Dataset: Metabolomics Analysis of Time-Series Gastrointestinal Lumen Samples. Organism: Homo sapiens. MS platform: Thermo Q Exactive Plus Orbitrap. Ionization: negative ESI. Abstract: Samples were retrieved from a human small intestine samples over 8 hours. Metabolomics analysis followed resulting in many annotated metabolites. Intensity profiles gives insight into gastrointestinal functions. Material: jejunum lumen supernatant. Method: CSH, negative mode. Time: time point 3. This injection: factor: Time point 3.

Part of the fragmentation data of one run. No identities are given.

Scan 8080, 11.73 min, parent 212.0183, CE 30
intense, >50% at m/z 148.112.
moderate, 15-50% at m/z 92.049 / 136.042 / 141.000 / 146.096 / 156.011.
faint, <15% at m/z 134.027.

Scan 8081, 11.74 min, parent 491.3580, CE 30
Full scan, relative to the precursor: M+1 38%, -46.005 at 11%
intense, >50% at m/z 391.235 / 409.244.
moderate, 15-50% at m/z 86.890 / 203.198 / 210.984 / 295.350 / 423.748.

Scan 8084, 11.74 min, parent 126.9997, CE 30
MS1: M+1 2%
intense, >50% at m/z 77.230.

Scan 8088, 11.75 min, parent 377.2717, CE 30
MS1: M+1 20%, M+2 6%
intense, >50% at m/z 198.199 / 198.220 / 304.220.
moderate, 15-50% at m/z 71.068.

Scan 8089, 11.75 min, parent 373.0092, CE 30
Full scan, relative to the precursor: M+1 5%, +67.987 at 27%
intense, >50% at m/z 127.000 / 141.015.
moderate, 15-50% at m/z 331.266.
faint, <15% at m/z 107.896 / 114.137 / 127.036 / 141.052 / 209.004 / 223.021 / 254.906 / 368.804.

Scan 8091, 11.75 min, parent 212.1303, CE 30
intense, >50% at m/z 148.112.
moderate, 15-50% at m/z 92.049 / 136.042 / 141.000 / 146.096 / 156.011.
faint, <15% at m/z 134.027.

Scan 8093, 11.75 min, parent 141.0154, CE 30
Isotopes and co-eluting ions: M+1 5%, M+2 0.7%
intense, >50% at m/z 70.543 / 76.682 / 83.566 / 121.621.

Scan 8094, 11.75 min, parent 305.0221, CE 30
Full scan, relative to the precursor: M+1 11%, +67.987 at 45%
intense, >50% at m/z 141.015.
faint, <15% at m/z 99.005 / 112.984 / 141.051.

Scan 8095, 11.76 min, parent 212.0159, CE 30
intense, >50% at m/z 148.112.
moderate, 15-50% at m/z 92.049 / 136.042 / 141.000 / 146.096 / 156.011.
faint, <15% at m/z 134.027.

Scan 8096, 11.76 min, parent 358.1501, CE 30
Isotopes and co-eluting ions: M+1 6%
intense, >50% at m/z 184.042 / 298.129.
faint, <15% at m/z 158.842 / 166.032 / 185.971 / 203.191 / 232.192 / 326.940.

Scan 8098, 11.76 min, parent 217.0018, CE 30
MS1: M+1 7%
intense, >50% at m/z 174.991 / 217.002.
faint, <15% at m/z 132.980 / 156.942.

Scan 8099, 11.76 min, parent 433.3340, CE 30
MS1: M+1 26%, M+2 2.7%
intense, >50% at m/z 331.266 / 373.311.
moderate, 15-50% at m/z 99.917 / 102.959 / 104.953 / 143.149 / 166.105 / 246.053 / 251.236 / 304.206 / 328.787 / 370.052.
